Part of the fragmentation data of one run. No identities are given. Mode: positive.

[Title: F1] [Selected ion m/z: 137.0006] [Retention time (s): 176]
ProductMz  Intensity
77.9875  32
86.0025  14
86.9919  67
95.0082  100
95.9975  27
97.0030  6
104.0138  58
116.0051  13

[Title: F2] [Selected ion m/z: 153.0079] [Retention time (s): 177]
ProductMz  Intensity
72.9365  7
74.9306  13
78.9958  61
79.0203  17
88.9838  7
93.9556  9
97.0072  100
101.0134  18
104.9946  14
108.9887  9
110.0176  15
114.9905  17
117.0290  10
118.0139  12
122.9671  16
123.0065  12
127.9360  7
139.0014  13
140.9757  21
141.0152  29
141.9892  15
150.9562  7

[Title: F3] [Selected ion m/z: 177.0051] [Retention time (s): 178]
ProductMz  Intensity
76.9979  9
86.0020  36
86.9949  13
87.9976  5
95.0081  100
96.0045  37
97.0029  9
99.0028  5
104.0133  53
105.0109  10
106.9996  7
108.9952  9
116.0054  25
117.0034  18
117.9988  11
125.0107  13
126.0082  8
146.0061  7
147.0043  8

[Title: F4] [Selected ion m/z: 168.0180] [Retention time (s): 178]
ProductMz  Intensity
77.9104  5
79.0040  16
83.9787  5
91.9869  8
92.9868  20
100.0011  93
101.0037  25
101.9980  80
102.9695  15
102.9982  8
103.0651  5
108.0161  100
109.0056  58
110.0127  10
111.0028  29
112.0033  8
120.9781  12
133.9860  6
138.0171  40
138.9892  10
151.9987  9
155.0220  6

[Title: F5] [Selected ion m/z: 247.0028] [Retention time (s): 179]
ProductMz  Intensity
90.9021  24
95.0495  4
108.9132  10
109.9786  6
118.9826  5
125.0015  17
126.9236  6
127.9905  4
140.9954  18
143.0112  40
143.9834  33
153.8943  19
159.0057  100
168.9184  34
168.9894  36
171.9023  28
171.9787  5
186.9274  62
187.0003  56
189.9137  21
238.0466  4

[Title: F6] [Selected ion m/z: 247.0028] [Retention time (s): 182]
ProductMz  Intensity
90.9012  8
108.9139  13
109.9753  7
125.0007  31
125.9709  7
126.9227  12
140.9944  22
143.0114  49
143.9833  40
153.8922  28
155.8902  4
158.9794  4
159.0078  100
168.9173  24
168.9901  14
171.9035  54
171.9770  6
185.0064  4
186.9270  71
187.0015  69
189.9164  9
204.9373  5

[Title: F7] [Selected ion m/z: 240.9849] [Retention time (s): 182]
ProductMz  Intensity
84.9133  7
84.9576  100
95.9494  7
102.9670  38
107.0725  11
116.9628  13
119.0828  5
120.9812  6
132.0808  6
134.9792  17
138.9931  14
146.9948  6
147.9495  5
152.9921  11
162.9751  24
165.9504  19
180.9849  96
187.1469  5
198.9625  5
198.9908  13
207.0987  7
224.1038  7

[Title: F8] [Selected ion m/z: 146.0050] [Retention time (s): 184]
ProductMz  Intensity
70.9562  11
72.9344  18
86.9910  16
87.9861  10
90.9483  34
94.9285  10
95.0077  96
95.9966  33
96.9866  11
104.0127  100
106.9814  10
108.9612  10
118.0725  14
118.9056  15
120.9385  31
124.9337  16
125.9647  11
125.9825  16
134.9203  27
135.9235  22
136.9161  14
142.9758  10

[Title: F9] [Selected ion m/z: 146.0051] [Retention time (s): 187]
ProductMz  Intensity
71.9567  40
72.9383  84
79.0542  30
82.9177  26
86.9764  27
86.9914  51
87.9057  53
88.9672  35
89.9397  25
89.9683  35
90.9453  73
95.0098  82
95.9970  80
102.9506  28
104.0161  52
108.9608  47
116.9160  28
118.9821  35
124.9369  23
125.0108  76
134.9175  100
138.9311  22

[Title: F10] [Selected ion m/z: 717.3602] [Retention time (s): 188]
ProductMz  Intensity
81.0726  1
109.0579  1
130.0659  2
136.9757  1
154.9833  2
161.0990  1
163.0769  1
170.9531  1
185.0948  1
200.1548  1
214.0659  1
227.1232  1
348.1033  1
367.6795  1
468.2350  1
496.1704  1
555.2612  1
555.3134  14
556.3161  2
557.1739  1
672.9006  1
717.3683  100

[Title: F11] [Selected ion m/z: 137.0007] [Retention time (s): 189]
ProductMz  Intensity
76.9986  4
77.9874  20
86.0031  15
86.9920  81
87.9943  5
95.0086  100
95.9991  51
97.0031  5
99.0060  6
104.0140  43
116.0055  22
120.9658  5

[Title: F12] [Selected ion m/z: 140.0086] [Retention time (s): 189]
ProductMz  Intensity
78.9660  6
78.9974  44
80.9914  21
90.0665  11
90.9890  12
97.0080  100
99.0032  76
101.9921  14
104.9571  8
106.0072  9
106.9510  5
108.9846  17
110.0117  10
119.0148  30
122.0196  15
124.9650  59
125.9642  12
127.9893  17
129.9589  6

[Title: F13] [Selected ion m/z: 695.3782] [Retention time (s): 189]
ProductMz  Intensity
81.0702  20
93.0704  16
95.0862  13
119.0865  10
121.0990  11
123.1159  12
131.0839  8
133.0983  9
135.1189  13
147.1190  18
149.1348  11
161.1343  12
173.1327  12
187.1510  12
205.1609  12
243.2089  18
261.2219  70
262.2203  13
335.2453  9
353.1382  8
353.2683  100
367.1012  13

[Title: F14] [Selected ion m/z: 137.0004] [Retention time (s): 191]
ProductMz  Intensity
77.9884  30
80.0151  4
86.0032  29
86.9912  65
87.9899  5
95.0086  100
95.9977  68
96.9992  18
99.0059  4
104.0142  36
107.0012  4
116.0067  18
125.0087  10

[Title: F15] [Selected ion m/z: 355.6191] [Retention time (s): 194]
ProductMz  Intensity
78.9774  21
79.0188  100
107.1008  17
109.0975  24
117.0737  16
119.0799  21
175.1459  50
182.0538  17
184.1892  19
257.0481  16
265.1126  18
270.0301  38
283.0204  16
286.0389  17
293.1179  20
295.1064  18
304.0439  29
314.0958  18
320.0400  33
321.0520  35
336.0809  21
352.0905  18

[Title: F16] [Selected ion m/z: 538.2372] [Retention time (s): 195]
ProductMz  Intensity
95.0485  2
120.0444  1
130.0651  15
131.0660  3
132.0784  2
152.0368  1
159.0824  2
185.0691  1
204.0697  1
236.0911  2
237.0908  2
269.1396  2
270.1528  2
290.1767  1
314.1452  1
396.1389  1
398.1274  2
456.1696  4
469.2181  1
487.2280  1
492.2424  2
538.2415  100

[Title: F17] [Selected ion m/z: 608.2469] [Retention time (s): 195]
ProductMz  Intensity
121.1003  18
135.1160  7
163.1463  7
175.1484  23
176.1569  8
189.1630  42
190.1709  22
191.1782  27
192.0285  18
230.0436  57
258.0389  9
258.0760  32
276.0517  25
286.0687  7
304.0428  14
304.0813  7
322.0565  12
420.2211  24
466.2265  22
494.2183  28
512.2308  100
513.2313  23

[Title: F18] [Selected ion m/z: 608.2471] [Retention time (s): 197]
ProductMz  Intensity
105.0348  22
107.0858  19
109.1009  23
121.1038  31
130.0646  93
132.0771  26
163.1478  22
175.1466  23
189.1640  100
190.1738  58
191.1770  71
230.0453  87
258.0785  55
276.0515  34
322.0561  52
420.2148  49
466.2164  43
494.2106  34
512.2272  83
513.2451  35
531.2017  26
550.2622  29

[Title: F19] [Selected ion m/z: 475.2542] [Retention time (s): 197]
ProductMz  Intensity
105.0682  4
110.0238  7
119.0814  5
130.0651  100
131.0732  14
132.0796  10
159.0627  4
173.0954  5
176.1092  5
185.0698  8
253.1468  4
259.1827  5
319.0124  4
321.1072  5
337.1985  5
439.2197  5
457.2486  8

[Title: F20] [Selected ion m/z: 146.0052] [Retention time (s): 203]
ProductMz  Intensity
71.9268  30
71.9588  37
72.9213  19
74.9746  33
88.9054  18
88.9676  12
90.9453  69
95.0090  100
97.0018  34
100.9427  23
104.0134  45
105.0163  39
108.9239  38
109.8715  9
116.9092  17
118.9218  26
134.9186  73
136.9157  11
136.9331  25

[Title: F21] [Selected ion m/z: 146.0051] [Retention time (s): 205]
ProductMz  Intensity
70.9573  34
71.9609  51
72.9350  18
77.9872  45
86.0045  34
86.9904  34
90.9467  100
95.0074  79
95.9978  69
100.9435  47
104.0131  92
104.9674  11
105.9174  26
108.9570  21
113.9501  22
114.0981  19
115.9894  57
116.9734  26
120.9197  23
125.0112  32
134.9194  37

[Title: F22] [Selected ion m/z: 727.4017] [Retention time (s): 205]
ProductMz  Intensity
79.0207  36
107.0849  17
119.0887  16
121.1013  16
141.0171  20
149.1320  40
161.1331  17
163.1478  23
175.1466  22
177.1617  15
187.1454  15
189.1649  46
201.1598  21
203.1803  49
207.1756  15
235.1666  15
391.3362  15
409.3505  61
410.3521  14
437.3412  100
438.3503  27
455.3553  67

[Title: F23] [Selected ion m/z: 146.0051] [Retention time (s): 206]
ProductMz  Intensity
77.9821  19
86.0054  60
86.9829  27
88.9140  8
90.9474  25
95.0088  100
95.9966  47
104.0132  52
107.9150  11
108.9615  18
116.0088  21
116.9074  21
116.9795  17
124.9330  6
125.9585  9
127.9781  23
129.9365  13
133.9122  12
134.9172  36
135.9037  13
136.9171  27
140.9494  15

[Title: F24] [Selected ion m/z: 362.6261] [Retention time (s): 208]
ProductMz  Intensity
79.0200  100
100.0497  36
107.0906  54
121.0661  54
131.0840  66
133.0649  48
134.9786  58
175.1480  70
185.0886  46
190.1720  61
213.0658  46
220.0555  36
270.0190  67
289.0368  41
297.0474  37
321.0421  66
322.0532  57
323.0544  37
332.0511  47
334.0578  36
338.0519  61
339.0685  44

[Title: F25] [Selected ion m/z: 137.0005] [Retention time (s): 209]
ProductMz  Intensity
76.9519  6
76.9973  5
77.9875  25
86.0029  10
86.9917  60
94.9880  5
95.0083  100
95.9980  76
97.0010  5
104.0148  23
107.9882  4
108.0085  4
116.0046  11
118.9455  5
120.9605  4
125.0137  10

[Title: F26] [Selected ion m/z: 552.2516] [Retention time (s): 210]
ProductMz  Intensity
267.0353  12
285.0418  29
302.0492  18
303.0575  26
304.0688  9
311.0265  11
320.0568  16
321.0629  34
329.0363  24
330.0367  9
346.0337  9
347.0488  50
353.1106  15
371.1181  64
389.1279  100
390.1296  18
407.0404  16
415.1075  20
431.1205  17
449.1296  32
475.1130  31
493.1203  18

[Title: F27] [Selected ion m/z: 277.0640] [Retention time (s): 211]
ProductMz  Intensity
79.0214  52
121.0280  22
134.9779  8
149.0239  79
150.0293  7
165.0209  10
167.0338  46
168.0275  9
175.0074  32
175.0339  15
183.0359  10
193.0174  55
194.0243  12
201.0416  13
210.0278  55
211.0287  100
212.0358  7
219.0335  15
223.0725  6
229.0389  90
230.0367  6
271.0309  44

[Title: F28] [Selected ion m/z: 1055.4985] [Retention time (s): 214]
ProductMz  Intensity
404.2204  5
422.2334  68
423.2393  16
450.2279  8
468.2402  20
482.2550  25
483.2566  5
496.2343  14
510.2468  6
528.2619  100
529.2645  26
530.2678  5

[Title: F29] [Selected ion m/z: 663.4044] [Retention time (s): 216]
ProductMz  Intensity
95.0128  8
107.0838  11
109.0991  8
121.1011  7
141.0183  10
147.1169  9
149.1318  8
155.0333  100
159.0284  13
161.1341  8
163.1485  8
175.1483  7
177.1657  9
187.1476  11
189.1624  17
191.0540  10
201.1665  10
203.1806  15
409.3476  15
437.3411  24
438.3448  10
455.3524  10

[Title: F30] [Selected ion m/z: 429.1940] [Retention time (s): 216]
ProductMz  Intensity
98.9758  58
107.0848  27
116.9858  39
121.1001  11
131.0852  10
163.0748  10
175.1493  10
176.9893  57
189.1647  10
195.0012  100
196.9998  12
201.0169  10
201.1627  31
202.1694  14
203.1724  13
213.0103  21
215.1789  25
237.0127  23
265.0085  14
390.1937  18
399.1959  14
400.6971  10

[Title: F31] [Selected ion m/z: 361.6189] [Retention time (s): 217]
ProductMz  Intensity
79.0201  100
81.0137  20
133.0697  11
153.0123  7
218.0293  10
262.1151  7
263.0777  7
273.0799  8
278.0321  9
282.0518  7
289.0688  9
290.0358  8
295.0126  11
304.0512  8
308.0192  7
310.0324  7
322.0147  11
332.0348  7
332.1148  15
337.0482  8
350.0272  8
352.0542  8

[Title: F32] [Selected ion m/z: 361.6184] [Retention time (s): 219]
ProductMz  Intensity
79.0184  100
96.0807  12
192.0957  12
197.0166  12
209.0516  12
216.0258  12
220.0258  11
221.9929  10
225.0618  11
246.0110  11
260.0206  10
275.1280  12
282.0364  19
291.6843  11
323.3535  13
328.1166  10
335.0376  14
338.0604  16
347.0704  15
349.0468  16
354.0778  12
354.1083  18

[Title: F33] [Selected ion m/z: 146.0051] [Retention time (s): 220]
ProductMz  Intensity
72.9346  20
73.9272  10
85.9960  37
86.9807  22
90.9473  27
91.9332  16
95.0086  100
95.9996  30
96.9963  24
100.9419  10
104.0144  33
116.9067  23
118.9215  9
126.9688  37
134.9183  36
135.9198  38
136.9082  18
136.9310  13

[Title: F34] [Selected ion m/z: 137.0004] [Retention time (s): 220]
ProductMz  Intensity
76.9968  6
77.9867  32
78.0095  5
78.0457  5
78.9938  10
86.0015  16
86.9933  68
87.0407  6
87.9265  8
88.9886  5
91.9849  4
95.0089  100
95.9784  6
95.9986  55
98.9986  6
99.0949  8
103.9844  7
104.0132  87
116.0040  32
116.9961  7
117.8492  6
125.0094  16

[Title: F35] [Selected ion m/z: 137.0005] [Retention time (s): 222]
ProductMz  Intensity
76.9890  5
77.9869  23
78.0343  7
78.0901  7
82.9195  6
86.0035  39
86.9922  100
95.0087  83
95.9972  57
97.0039  7
98.1374  5
99.0071  6
102.9510  10
104.0096  43
105.0027  13
106.9996  15
108.0103  6
116.0033  24
117.0009  9
119.9190  5
125.0091  12

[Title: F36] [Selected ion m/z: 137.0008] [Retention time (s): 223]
ProductMz  Intensity
73.9811  4
76.9995  6
77.9878  27
86.0020  14
86.9923  89
87.9965  4
95.0091  100
95.9282  8
95.9979  50
97.0032  10
102.9523  5
103.9956  4
104.0150  31
108.0107  11
116.0053  25
125.0098  4

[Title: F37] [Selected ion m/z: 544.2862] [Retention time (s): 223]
ProductMz  Intensity
133.1000  7
145.0602  11
190.1647  6
191.1781  9
216.0649  66
217.0732  6
244.0602  10
276.0850  16
304.0829  8
336.1100  10
356.1744  10
406.2412  34
407.2412  9
424.2484  100
425.2479  14
452.2447  11
466.2535  32
484.2735  51
485.2751  7
512.2670  8
526.2837  42
544.2932  42

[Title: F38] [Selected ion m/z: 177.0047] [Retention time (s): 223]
ProductMz  Intensity
78.9936  5
86.0027  19
86.9970  17
95.0087  100
96.0038  14
97.0029  14
104.0137  41
105.0110  8
106.0097  7
107.9973  5
116.0049  22
117.0040  15
125.0105  12
126.0076  7
146.0095  5
147.0043  10

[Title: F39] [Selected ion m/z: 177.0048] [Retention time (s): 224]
ProductMz  Intensity
77.9895  8
86.0029  30
86.9925  11
87.9933  10
88.9965  5
91.0537  6
95.0085  100
96.0063  23
97.0037  15
104.0143  50
105.0122  20
107.0019  4
108.9935  6
116.0051  29
117.0028  17
118.9942  4
125.0104  23
126.0089  8
147.0058  14

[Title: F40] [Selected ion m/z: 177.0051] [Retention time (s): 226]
ProductMz  Intensity
76.9964  11
77.9886  7
86.0032  19
86.9972  21
87.9894  4
95.0081  100
96.0054  30
97.0035  10
104.0141  50
105.0131  12
107.0033  6
108.9915  5
116.0059  22
117.0033  19
117.9960  7
125.0089  8
126.0077  6
147.0033  12

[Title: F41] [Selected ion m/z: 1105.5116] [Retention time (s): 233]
ProductMz  Intensity
562.2430  6
563.2584  5
564.2595  100
565.2634  30
566.2642  6
567.2769  12

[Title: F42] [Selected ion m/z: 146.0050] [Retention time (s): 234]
ProductMz  Intensity
70.9566  13
72.9319  27
77.9877  23
86.0028  68
86.9938  65
88.9669  9
90.9462  41
94.0150  16
95.0081  100
96.0037  85
99.0027  13
100.9397  12
102.9556  11
104.0019  19
108.9157  7
108.9590  14
116.0032  30
116.9157  30
123.9648  13
125.0163  12

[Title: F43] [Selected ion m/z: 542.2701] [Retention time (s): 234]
ProductMz  Intensity
216.0639  6
228.0644  26
336.1589  5
404.2203  5
421.2242  4
422.2334  100
423.2354  20
450.2311  9
482.2557  55
483.2616  11
510.2498  11
542.2778  35

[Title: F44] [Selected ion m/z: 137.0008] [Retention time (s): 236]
ProductMz  Intensity
72.9415  5
76.9920  5
77.9870  15
86.0028  35
86.9929  61
95.0078  100
95.9978  61
103.9543  9
104.0145  41
105.0092  7
116.0053  5
125.0110  4

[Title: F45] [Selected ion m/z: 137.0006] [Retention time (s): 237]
ProductMz  Intensity
76.9971  7
77.9875  18
78.9889  7
82.0393  5
86.0035  16
86.0319  11
86.9919  93
87.9960  5
95.0085  95
95.9982  100
97.0088  5
98.9963  6
104.0136  63
107.9899  4
108.0109  8
109.9883  6
116.0072  28
118.9471  5
118.9907  8
120.9629  9
125.0111  11

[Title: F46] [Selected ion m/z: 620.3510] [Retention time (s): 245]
ProductMz  Intensity
93.0704  21
98.0624  16
105.0705  18
114.0536  22
117.0679  42
119.0868  24
126.0547  100
127.0576  17
128.0633  17
131.0851  41
133.0672  24
133.1013  17
143.0888  16
145.1000  50
146.0979  16
155.0831  16
171.1179  24
181.1002  15
251.1655  26
295.1554  60
326.2163  48
602.3602  34

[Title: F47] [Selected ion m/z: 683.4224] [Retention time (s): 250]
ProductMz  Intensity
81.0672  4
107.0867  6
121.1016  9
135.1151  9
333.2441  22
350.2703  25
351.1942  73
351.2706  9
352.1955  20
353.2088  100
354.2099  13
355.2242  57
356.2274  4

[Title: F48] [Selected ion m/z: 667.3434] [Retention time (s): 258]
ProductMz  Intensity
123.0425  19
133.0639  6
149.0574  14
163.0755  16
167.0341  49
177.0540  13
191.0698  5
263.2018  16
289.1806  46
290.1855  6
307.1910  100
308.1932  17

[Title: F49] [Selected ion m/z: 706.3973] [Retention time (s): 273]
ProductMz  Intensity
73.0645  1
105.0685  1
132.9802  1
169.0967  1
189.1617  1
217.9631  1
219.1048  1
248.0428  2
351.2005  3
374.7574  1
375.1736  2
377.2060  1
382.8147  1
384.2131  1
429.1990  2
479.2607  3
579.3031  2
580.3050  1
593.2987  1
660.6507  2
690.5348  2
706.4050  100

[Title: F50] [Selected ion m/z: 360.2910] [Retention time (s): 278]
ProductMz  Intensity
79.0190  100
83.0829  13
93.0704  4
97.0650  7
97.0966  4
111.1206  5
114.0903  14
142.1215  4
149.1336  4
247.2425  18
265.2529  14
282.2792  61
283.2781  8
300.8830  4

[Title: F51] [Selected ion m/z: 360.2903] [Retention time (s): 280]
ProductMz  Intensity
79.0197  100
79.0482  4
83.0833  5
93.0694  6
95.0863  6
97.0637  5
100.0750  7
109.1012  6
111.0822  6
123.1173  5
135.1142  9
149.1315  9
184.1664  5
240.2671  4
247.2433  18
265.2145  4
265.2547  20
282.2796  93
283.2797  5

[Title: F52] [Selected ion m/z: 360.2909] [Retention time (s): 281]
ProductMz  Intensity
79.0200  100
81.0714  4
83.0846  6
97.1000  4
100.0756  7
109.0988  6
111.0789  5
114.0872  4
125.0945  4
128.1050  6
247.2423  17
265.2504  12
282.2778  72
283.2870  8

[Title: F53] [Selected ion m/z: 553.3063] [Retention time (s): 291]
ProductMz  Intensity
79.0214  4
225.0441  10
251.0097  6
251.0455  100
252.0483  5
307.1073  61
308.1156  6
363.1727  89
364.1690  21
419.2350  63
420.2373  11
475.2609  7
475.2995  28
476.3011  13

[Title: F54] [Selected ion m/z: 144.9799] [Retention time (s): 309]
ProductMz  Intensity
98.9501  8
103.9532  5
116.0021  11
121.9655  100
131.9615  12

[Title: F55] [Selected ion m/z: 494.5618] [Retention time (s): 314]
ProductMz  Intensity
71.0824  1
84.9753  1
85.0996  1
242.2804  1
268.3047  1
270.3182  1
381.8015  1
426.7968  1
494.5673  100

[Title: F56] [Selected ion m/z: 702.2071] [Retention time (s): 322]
ProductMz  Intensity
73.0448  21
91.0567  39
167.0551  29
223.0636  39
224.0639  11
225.0421  70
281.0496  14
285.0088  58
297.0828  17
299.0622  100
300.0630  24
303.0227  11
355.0703  96
356.0687  19
357.0657  10
359.0283  39
360.0303  15
371.1006  55
372.0999  16
429.0883  33
430.0921  12
445.1230  17

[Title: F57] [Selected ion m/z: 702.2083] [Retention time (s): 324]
ProductMz  Intensity
73.0458  21
91.0564  42
149.0443  12
167.0561  26
223.0630  33
225.0430  97
226.0433  15
281.0529  15
285.0107  66
286.0102  14
297.0815  18
299.0619  100
300.0620  33
303.0187  15
355.0677  94
356.0669  19
357.0677  13
359.0292  46
371.1028  57
372.1002  20
429.0849  30
445.1212  23

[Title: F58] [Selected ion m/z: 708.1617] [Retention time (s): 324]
ProductMz  Intensity
90.9806  4
115.9656  3
131.0521  5
204.1782  3
229.0110  3
236.1492  7
299.0690  6
300.7940  4
301.0901  4
337.1025  5
337.9379  4
352.7837  3
359.1095  4
360.0358  5
371.1629  6
387.1872  4
423.2143  3
441.2884  3
448.1141  4
557.0103  4
691.3877  3
708.1677  100

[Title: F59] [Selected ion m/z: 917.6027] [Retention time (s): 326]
ProductMz  Intensity
107.0477  30
149.0589  32
163.1107  100
205.1245  17
219.1742  41
267.1264  10
415.1800  66
416.1813  33
471.2407  79
472.2471  24
527.3054  94
528.3029  29
563.2287  18
581.2475  9
619.2906  21
637.3015  22
638.3062  8
639.4335  9
675.3449  13
693.3658  16
731.4128  9
749.4224  11

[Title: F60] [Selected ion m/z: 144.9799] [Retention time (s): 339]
ProductMz  Intensity
118.9899  14
119.1112  4
121.9665  100
131.9641  13

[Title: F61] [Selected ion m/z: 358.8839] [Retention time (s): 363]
ProductMz  Intensity
115.9654  14
120.9214  18
121.9322  12
122.9362  14
130.1281  26
152.9513  38
153.9582  31
154.9452  17
155.9512  13
156.9408  14
172.9616  13
176.9407  17
185.9466  29
192.8532  15
221.0372  10
254.8777  11
270.8882  91
271.8856  11
280.8695  38
288.8917  28
290.8910  20
298.8806  100

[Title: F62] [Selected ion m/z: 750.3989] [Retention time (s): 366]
ProductMz  Intensity
331.1459  4
693.3515  14
694.3528  6
695.3481  5
709.3831  100
710.3868  40
711.3810  28
712.3814  4

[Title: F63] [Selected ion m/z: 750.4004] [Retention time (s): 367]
ProductMz  Intensity
693.3521  17
694.3583  5
695.3514  5
709.3845  100
710.3849  40
711.3829  30
712.3834  6

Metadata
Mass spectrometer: Maxis II HD Bruker q-TOF
Study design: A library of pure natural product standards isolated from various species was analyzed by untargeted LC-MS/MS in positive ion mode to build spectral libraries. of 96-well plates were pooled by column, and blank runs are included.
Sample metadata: run type: standard
Study: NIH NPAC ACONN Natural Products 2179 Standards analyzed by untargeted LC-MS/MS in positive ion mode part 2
